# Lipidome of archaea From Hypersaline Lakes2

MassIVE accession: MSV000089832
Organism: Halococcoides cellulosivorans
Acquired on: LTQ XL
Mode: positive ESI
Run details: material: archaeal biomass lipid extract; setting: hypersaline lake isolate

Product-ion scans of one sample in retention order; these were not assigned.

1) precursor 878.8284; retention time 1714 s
Product m/z	I %
177.1110	2
221.1414	3
265.2440	4
309.2645	4
313.3044	4
353.3237	3
357.2835	5
358.4201	2
397.3043	3
441.2293	2
485.3442	2
529.3790	1
533.2528	1
635.3862	4
636.3774	1
771.6290	2
815.6237	2
816.6431	1
859.6281	100
860.6995	48
861.6035	13
862.6424	2

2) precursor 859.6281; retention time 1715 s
Product m/z	I %
177.1855	31
221.2104	46
265.2633	43
309.2074	58
313.3165	100
314.3528	16
353.3016	65
357.2934	91
358.3076	27
397.3365	50
401.0699	15
441.3032	57
485.3777	21
529.4064	20
551.5546	16
573.3976	18
595.5305	24
621.5373	17
635.5044	92
636.5128	25
665.4131	18
709.5450	16
727.6096	28
753.4099	15
771.5312	67
772.6479	28
815.5620	58
816.7298	20

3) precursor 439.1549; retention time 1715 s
Product m/z	I %
177.2035	4
199.2445	5
221.2704	15
229.8697	8
243.2558	7
265.2921	12
269.2288	1
273.8218	4
296.0589	2
309.2153	3
318.3958	100
319.3297	6
319.9394	4
326.9236	30
327.8062	1
341.8753	6
342.6928	2
353.2074	2
357.3126	6
371.4151	1
415.3447	7
416.4695	3
417.4909	1
430.3042	54
431.0156	20
432.2888	3

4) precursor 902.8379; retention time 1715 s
Product m/z	I %
221.2295	4
265.2581	5
295.3507	1
309.3218	4
339.4097	4
353.2366	5
383.2858	4
397.2431	5
441.3265	3
485.4152	4
529.4650	2
547.3743	1
573.5533	2
601.7402	2
603.0364	1
603.7483	2
635.3837	7
636.4744	2
753.6404	1
797.7101	2
841.6414	2
867.6376	1
883.5871	28
884.8557	19
885.7458	100
886.6919	52
887.7783	6
900.6985	8

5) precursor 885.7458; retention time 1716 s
Product m/z	I %
219.2278	16
249.0095	10
265.1542	43
309.2319	58
337.3667	17
338.3298	13
353.3538	42
383.3542	66
384.3699	14
397.3049	32
441.4746	31
485.2378	42
513.3990	18
529.3738	29
547.5669	10
573.4216	12
577.6234	18
603.6993	15
621.6630	10
635.5834	100
636.4763	31
665.2568	10
753.3287	13
779.6916	25
796.4284	11
797.5887	45
841.6499	41
865.5850	14

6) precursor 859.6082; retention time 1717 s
Product m/z	I %
177.2205	32
221.2619	28
223.2737	16
265.1742	71
309.3459	55
311.3796	16
313.2886	88
353.3838	50
357.2944	96
358.3649	16
397.4018	31
398.7321	13
441.4274	42
485.5287	26
529.4958	27
573.3564	20
577.5078	15
595.4772	20
635.6027	100
639.4506	17
640.6151	13
683.6434	18
727.6025	21
728.5755	14
771.4857	55
772.6972	13
815.4582	56
816.5388	26

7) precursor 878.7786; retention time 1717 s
Product m/z	I %
177.1320	2
221.2475	3
265.2578	4
309.3277	3
353.3123	3
357.2793	4
358.4184	1
397.3275	3
441.2685	2
485.2964	3
529.4129	1
621.3412	1
635.5100	4
636.4954	1
771.5530	2
815.5824	3
859.6099	100
860.6013	46
861.6870	12
862.7062	2

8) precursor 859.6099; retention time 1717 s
Product m/z	I %
177.2172	32
221.1714	44
265.2204	73
269.2598	17
309.2766	66
310.2820	13
313.3422	94
353.3000	51
357.2333	100
358.2233	19
397.2664	48
441.2428	41
485.2517	26
529.4892	24
547.3183	12
551.6360	17
573.4328	21
595.5483	25
617.2556	12
635.5049	97
639.7477	27
683.6807	16
727.6293	26
753.4702	16
771.5643	61
772.6143	25
815.7385	61
816.7279	23

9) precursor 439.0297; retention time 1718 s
Product m/z	I %
89.0659	2
133.1444	5
155.1157	2
199.1301	4
229.7928	11
243.1945	8
243.9184	2
265.2932	13
273.6951	4
287.0245	2
309.2231	4
313.2799	7
314.3358	1
318.1745	100
318.8708	42
319.9620	3
326.7485	20
341.7761	8
353.4060	2
357.2186	4
358.3160	1
363.9484	2
371.4036	3
386.0716	3
395.0245	3
415.3792	11
416.4759	3
432.2681	2

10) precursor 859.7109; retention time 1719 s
Product m/z	I %
177.2256	18
221.1752	43
223.1846	18
265.2029	58
269.3195	13
309.2950	67
311.3351	15
313.2935	85
353.2490	68
357.3344	100
397.3642	64
441.4093	43
485.3639	34
507.4623	19
529.4326	15
551.6703	14
573.3809	23
595.5941	21
635.4622	96
636.5792	19
639.4777	18
683.6856	14
727.6315	27
771.6275	57
772.6975	16
815.7527	49
816.6618	17
841.7510	19

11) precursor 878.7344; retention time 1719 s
Product m/z	I %
221.2007	3
265.3035	4
309.2058	4
313.1780	4
353.2758	4
357.2582	6
358.3983	1
397.3276	3
441.3462	3
485.4488	2
529.4246	2
621.3537	1
635.4682	4
636.5049	1
727.5792	1
771.5289	3
772.6810	1
815.4526	2
859.5663	100
860.6160	43
861.5574	13
862.7963	3

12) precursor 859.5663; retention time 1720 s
Product m/z	I %
221.2722	31
223.0732	11
265.2178	54
267.2151	15
309.2610	62
313.3339	100
353.3092	36
357.3843	92
397.2863	44
441.4382	34
485.4053	36
529.3206	35
551.5513	20
573.5352	16
577.4881	16
591.5949	11
595.5223	21
617.3710	16
621.2604	13
635.4865	87
683.5512	11
727.7751	28
753.5786	20
771.5477	58
772.7513	15
815.6493	70
816.6235	16
841.6098	12

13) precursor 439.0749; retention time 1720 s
Product m/z	I %
177.1652	22
207.7664	11
229.7409	35
251.7678	15
265.2019	30
265.9254	11
273.7788	21
287.1346	9
309.3141	15
313.3643	16
319.3967	22
326.9318	100
331.3013	4
341.7380	29
353.2643	5
357.2244	16
358.3276	4
364.0212	4
371.3396	4
385.7561	6
388.3826	4
401.1892	3
408.3125	3
415.4334	29
417.5051	4
429.8929	9
431.4840	9
432.2718	5

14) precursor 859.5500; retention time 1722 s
Product m/z	I %
177.0890	12
221.2260	31
265.2341	40
269.3247	12
309.2691	42
311.3843	16
353.1926	51
357.2504	100
397.3140	44
401.1872	12
441.3213	27
485.3395	36
507.5743	14
529.3148	26
530.3875	12
533.3381	12
551.5922	11
577.3877	15
635.5701	93
636.5523	12
639.5850	21
665.4655	17
727.7464	22
753.1218	11
771.5894	37
772.6016	16
815.7184	41
816.6993	14

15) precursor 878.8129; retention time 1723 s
Product m/z	I %
221.1951	2
265.2642	3
309.2358	4
313.3108	4
314.3845	1
353.3272	4
357.2966	6
358.3278	1
397.3574	3
441.3445	2
485.3376	2
529.3651	2
595.4623	1
635.4198	5
636.5421	1
665.2972	1
771.6027	2
815.6245	2
816.6912	2
859.6567	100
860.6411	46
861.6507	14
862.7139	2

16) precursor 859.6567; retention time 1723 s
Product m/z	I %
177.1405	16
221.1321	24
265.1773	49
267.3344	12
309.2820	65
313.3458	64
314.2888	19
353.2958	56
357.3016	85
397.2432	33
401.0330	14
441.2576	30
485.2216	21
489.2523	13
529.3113	28
547.4217	17
551.6074	13
573.4445	21
577.3890	16
595.6151	25
635.4109	100
636.5538	21
639.5718	16
683.6361	17
727.4985	15
771.6962	50
815.6765	54
816.7636	23

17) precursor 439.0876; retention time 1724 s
Product m/z	I %
133.1420	6
177.1314	6
199.2511	5
207.7930	4
221.1493	18
221.8039	6
265.2192	11
265.9538	2
269.2766	2
273.7267	4
287.1891	3
308.9850	4
313.3759	9
326.9088	37
327.9270	2
341.8285	6
353.1744	2
357.3003	7
363.8142	3
371.2375	2
385.8651	4
388.4401	2
415.2626	10
416.2079	2
417.1719	3
430.4630	100
431.4452	5
432.4253	4

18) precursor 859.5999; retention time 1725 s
Product m/z	I %
177.0912	35
221.2414	47
223.1591	27
265.2460	53
269.3322	17
309.2421	68
313.2776	97
353.2161	72
357.2757	92
397.2534	77
401.4550	18
441.3145	57
485.2714	48
529.3148	40
551.4376	19
573.5724	18
595.6003	23
635.3710	100
636.4825	19
639.6443	19
665.6075	21
683.7011	28
709.4908	19
727.5954	32
771.5898	73
815.5389	67
816.6810	18
841.6320	23

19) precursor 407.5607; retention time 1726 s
Product m/z	I %
89.1214	2
133.1024	4
177.1410	2
239.1480	6
257.2221	2
301.3412	1
360.3630	100
361.4004	27
363.4199	1
388.9041	1

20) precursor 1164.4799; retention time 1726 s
Product m/z	I %
357.4016	3
367.3174	3
385.3094	4
535.3238	4
545.6660	5
551.7247	3
559.6934	3
589.4981	3
627.5718	4
631.4340	3
653.7458	3
669.7003	3
681.8397	6
697.8265	4
699.7375	4
725.5431	4
885.8839	23
886.9959	4
888.0504	5
889.9458	6
903.7012	7
929.9694	3
985.9736	100
1058.1858	7
1096.4624	3
1145.0249	4
1147.9524	14
1161.8081	4

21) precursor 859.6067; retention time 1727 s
Product m/z	I %
177.0922	31
221.1612	20
265.1744	55
267.2472	18
309.1792	52
311.2903	13
353.3145	65
357.2061	100
358.3136	15
397.3434	51
401.3795	11
441.3129	37
463.5455	11
485.3146	30
529.2888	17
547.5177	18
573.4507	11
577.4716	11
595.6046	20
621.5018	14
635.4182	94
636.4212	17
665.3754	21
727.6863	18
771.6282	66
772.7333	20
815.7593	51
816.6992	17

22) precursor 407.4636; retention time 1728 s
Product m/z	I %
89.1036	2
133.1494	5
177.2183	2
239.2609	8
257.2674	2
301.1820	2
360.4071	100
361.4082	26
363.4355	1

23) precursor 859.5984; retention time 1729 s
Product m/z	I %
177.1621	23
221.2240	33
262.9761	13
265.1819	46
309.1713	54
313.2951	57
353.2657	50
357.2689	66
397.2755	35
398.3267	10
415.3725	11
441.3553	33
485.3521	23
529.4188	18
547.4731	18
551.5883	10
573.4445	10
595.5203	23
617.2731	12
635.4273	100
636.3209	21
639.5734	13
683.5617	15
727.6684	15
771.5925	45
815.5822	61
816.7051	17
841.4880	13

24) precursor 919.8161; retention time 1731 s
Product m/z	I %
213.0354	20
399.4225	20
425.4938	22
451.4282	26
489.5320	22
521.4290	22
531.4962	26
547.5673	31
561.5953	29
563.5231	19
587.6832	23
589.6597	24
601.7397	25
613.7302	23
629.6284	40
631.7541	19
657.7725	35
669.9768	20
683.6393	28
697.8505	30
699.7835	22
711.7433	23
737.7363	20
781.8405	19
784.0328	18
821.9580	100
823.6381	19
837.9103	47

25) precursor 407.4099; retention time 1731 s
Product m/z	I %
89.1019	1
133.1748	3
177.1746	2
239.2851	7
257.2080	2
301.1550	2
360.3692	100
361.4477	24
389.0487	2

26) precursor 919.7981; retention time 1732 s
Product m/z	I %
313.2908	25
371.3271	46
449.5006	26
451.5087	36
453.3713	36
465.4796	28
493.4670	37
495.5502	33
517.3998	26
521.4167	37
547.7606	33
557.8263	37
587.7589	26
589.7265	41
601.4931	28
603.5386	26
615.7083	27
629.5523	46
655.5635	27
657.7172	56
699.7385	34
725.7031	25
739.9880	28
809.7711	28
819.8660	30
821.8947	100
823.7736	69
837.9749	76

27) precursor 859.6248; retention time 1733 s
Product m/z	I %
177.1414	36
221.2130	27
265.2074	56
309.2778	41
311.3713	20
313.3483	82
353.2828	59
357.2372	100
358.2181	17
397.3066	36
401.2254	15
441.2617	44
485.3502	28
529.3109	32
551.6144	18
577.3406	21
595.4898	22
621.4290	16
635.5519	81
639.4761	13
683.5623	12
727.6301	31
753.4332	25
771.6357	64
772.6503	19
815.7324	47
816.5919	16
839.6431	24

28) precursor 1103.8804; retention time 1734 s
Product m/z	I %
921.8901	2
922.9352	4
939.8686	11
940.8403	7
941.9099	100
942.8535	55

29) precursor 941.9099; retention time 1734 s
Product m/z	I %
407.4454	2
531.5175	2
543.4724	2
667.8115	2
735.7280	2
815.6822	2
841.7416	2
843.8516	19
844.9714	12
861.9655	2
922.8516	2
923.8162	36
924.8020	17
939.9678	100

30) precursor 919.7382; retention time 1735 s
Product m/z	I %
357.3170	15
385.3084	17
423.5072	15
425.4339	15
493.5482	21
533.4308	25
561.6337	29
571.5714	17
575.5320	16
587.5832	15
589.6113	34
601.5152	23
615.7174	31
629.6905	24
655.7323	21
659.5865	15
671.5550	21
697.6425	18
699.7820	22
713.7161	18
723.7863	24
725.7246	16
767.7875	19
793.7195	18
807.7507	23
821.9650	100
823.9374	24
837.7809	32

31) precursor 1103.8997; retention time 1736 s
Product m/z	I %
922.0114	2
922.9040	3
939.9634	12
941.7989	100
942.8342	51

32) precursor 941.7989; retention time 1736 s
Product m/z	I %
599.6348	1
735.7845	2
841.8954	3
842.9273	3
843.9151	22
845.0502	8
922.8904	4
923.9289	31
924.8549	15
939.8926	100

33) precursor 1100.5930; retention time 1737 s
Product m/z	I %
357.3127	2
385.4092	4
425.4622	4
453.4888	2
493.5872	3
495.5332	2
519.6236	3
521.5411	2
533.5852	2
547.6649	2
561.5963	3
577.6027	2
589.5051	5
603.6307	2
615.7327	3
629.5775	3
657.7760	3
725.6754	3
821.8647	3
823.7202	2
837.6971	4
838.8562	2
919.8016	100
920.8434	47
939.9326	12
1010.1233	2
1081.8003	7
1082.8960	4

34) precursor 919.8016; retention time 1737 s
Product m/z	I %
371.1697	19
385.4059	18
413.0048	17
439.4431	23
465.4716	32
519.4669	24
521.7044	22
545.5782	28
561.5156	25
589.6910	34
601.8560	18
603.7360	21
629.7408	28
657.6702	27
671.5256	20
684.8860	20
685.8297	18
697.7194	26
699.6593	22
711.8104	19
725.8165	25
739.8552	21
779.8016	17
793.7922	22
821.7958	100
822.9397	37
823.8648	34
837.9263	30

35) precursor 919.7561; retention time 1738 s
Product m/z	I %
451.3427	34
493.5934	27
507.4496	23
519.6638	35
559.5458	24
561.7305	23
589.7562	23
601.6217	26
603.5507	25
613.6793	22
615.7331	27
617.6724	27
629.6699	23
643.6812	22
657.6238	37
670.0307	22
671.6813	29
683.9366	22
697.7659	32
699.7476	23
725.6255	31
739.7845	25
793.9417	31
807.7953	22
821.9757	100
823.8458	35
837.8229	35
918.0602	24

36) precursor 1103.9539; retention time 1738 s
Product m/z	I %
921.9100	2
922.9266	4
939.9353	16
941.8278	100
942.8353	52
943.8113	1

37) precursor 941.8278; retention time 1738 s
Product m/z	I %
475.5397	1
531.3607	1
735.6454	1
842.0617	2
843.7667	19
844.8965	8
921.9807	1
923.8035	32
925.0015	15
939.8790	100

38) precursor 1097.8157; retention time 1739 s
Product m/z	I %
357.3289	5
385.4085	4
453.5284	3
467.1758	2
477.5436	3
535.6429	4
545.5712	4
575.5981	3
589.5638	3
613.7800	4
631.6737	3
645.5630	2
655.7234	2
699.6045	5
713.6797	3
753.7968	3
767.7764	3
819.9002	4
821.9078	4
835.8153	4
917.8679	100
919.9017	9
934.7421	3
1031.9567	6
1032.9813	7
1034.0178	3
1079.6980	11
1096.0332	10

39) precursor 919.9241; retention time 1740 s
Product m/z	I %
451.3925	21
465.4242	18
491.5919	21
493.4874	27
533.5143	18
561.6426	22
587.7352	25
589.6494	20
599.7910	20
603.6789	29
615.7849	15
631.6226	14
657.5311	29
669.6672	22
671.6559	21
697.6057	13
699.7372	15
711.8427	15
725.7366	19
767.7458	24
809.9361	21
819.9721	36
822.0872	100
823.6034	15
835.3327	13
837.7962	36
849.8660	16
917.7866	26

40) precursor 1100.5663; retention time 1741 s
Product m/z	I %
385.4469	4
425.2999	5
451.3983	3
453.5085	3
493.3370	3
495.4317	2
519.6150	3
521.5686	3
533.5281	2
547.6212	3
561.5853	3
589.7025	3
615.7828	3
629.6352	3
631.3676	3
657.7110	4
683.7617	2
713.7722	3
725.7023	3
739.7115	3
823.7462	3
837.8982	4
918.9886	5
919.8992	100
920.8918	55
939.9141	16
1081.7540	7
1082.8613	5

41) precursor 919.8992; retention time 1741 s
Product m/z	I %
385.4440	29
425.0591	27
465.4711	26
505.6678	19
519.5824	22
521.4101	32
531.5787	20
547.5185	26
587.6334	37
589.7558	42
603.6408	26
615.6605	24
616.8275	22
629.4973	42
631.6425	24
657.7414	26
669.6306	22
671.8627	26
683.6757	37
697.7820	24
699.7407	34
725.6804	29
769.8303	22
793.7518	24
821.9125	100
822.8953	30
823.8162	19
837.8193	28

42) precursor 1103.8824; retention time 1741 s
Product m/z	I %
921.9031	3
922.9738	4
939.8443	23
940.8582	14
941.9688	100
942.8897	52

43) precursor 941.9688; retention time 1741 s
Product m/z	I %
475.4491	1
531.4396	1
679.6512	2
735.7449	1
841.8629	2
842.7990	2
843.8182	10
844.9794	7
922.0540	2
922.8435	2
923.7870	16
924.8785	9
939.9499	100

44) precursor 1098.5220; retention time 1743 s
Product m/z	I %
385.3410	5
411.4601	4
425.4042	6
453.5190	6
465.4649	4
493.4025	7
519.5967	4
521.5367	5
533.4550	4
535.4682	5
561.4940	5
589.6517	6
615.6562	4
629.6455	6
631.6396	6
657.7690	8
671.6502	4
699.6979	7
713.7051	7
725.7228	6
821.6548	8
835.8026	5
917.8539	78
919.0849	44
919.8184	100
1009.8831	5
1079.9075	5
1082.0402	9

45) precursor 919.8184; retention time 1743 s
Product m/z	I %
425.4183	63
465.5060	43
475.4264	50
477.4271	36
519.5768	44
531.8937	46
533.5862	60
547.5021	33
561.4957	38
573.5571	33
599.7313	44
603.6352	33
627.8027	43
631.7632	38
655.8346	47
671.6114	49
681.8044	45
683.8598	76
697.7171	45
699.7136	46
723.9198	33
725.7217	45
739.8245	33
767.6719	34
807.7807	55
819.9327	91
822.0330	100
917.8147	71

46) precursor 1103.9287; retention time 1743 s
Product m/z	I %
921.8557	2
922.8110	4
939.8562	32
941.0388	23
941.8741	100
942.8962	51
943.8765	2

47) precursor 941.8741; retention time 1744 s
Product m/z	I %
841.8743	3
842.9340	2
844.0020	9
845.0406	3
921.8339	4
922.9979	2
923.9367	11
924.8762	6
939.8329	92
941.8692	100

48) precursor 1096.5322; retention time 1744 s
Product m/z	I %
362.7154	6
385.2489	9
393.4449	9
441.4472	6
622.9986	7
643.8736	6
655.7641	8
657.3812	7
669.7650	6
681.8367	12
699.8307	6
725.7548	9
735.8482	7
793.6711	8
817.9992	13
818.8803	9
917.7966	100
935.0392	9
957.7171	8
1031.8425	73
1032.9891	51
1033.9595	28
1049.5151	6
1050.6344	16
1076.9209	10
1079.7712	15
1093.9259	27
1094.9487	27

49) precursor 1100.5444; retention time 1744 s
Product m/z	I %
357.3983	3
385.4250	4
425.4120	4
451.6635	2
453.2931	3
467.3859	2
493.4398	2
519.5950	3
521.6137	3
547.5295	3
589.5958	5
601.5608	2
615.7455	3
629.6206	3
657.6826	4
697.7345	2
699.5933	3
713.5786	2
725.6391	2
837.7867	4
838.8189	2
918.7944	7
919.8057	100
920.8509	47
939.9441	27
1027.8988	3
1081.8237	8
1082.8975	3

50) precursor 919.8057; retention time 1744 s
Product m/z	I %
397.4878	27
425.4616	27
451.5412	19
453.4202	31
465.5490	37
495.5289	19
521.7296	22
535.5738	24
545.6896	22
561.6642	65
563.5625	35
587.6585	19
589.6448	43
615.8030	28
627.7349	23
629.8201	33
631.6340	28
655.7895	33
657.5932	45
671.6603	24
697.7894	37
699.7499	20
725.6806	38
739.8111	21
807.7570	23
821.7683	100
822.8190	41
837.9446	42

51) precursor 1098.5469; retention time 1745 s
Product m/z	I %
385.4001	7
397.4026	4
425.4631	6
479.4476	4
493.4199	4
563.6946	4
575.5659	5
587.5469	4
589.6729	6
615.6483	5
629.4760	8
631.6384	4
643.7023	4
645.6108	4
657.7187	6
699.7525	5
713.7338	7
725.5967	7
767.8845	5
821.8058	8
835.8855	6
837.8784	4
917.9084	100
919.0682	48
919.9261	100
1079.8036	7
1080.9653	5
1081.9879	9
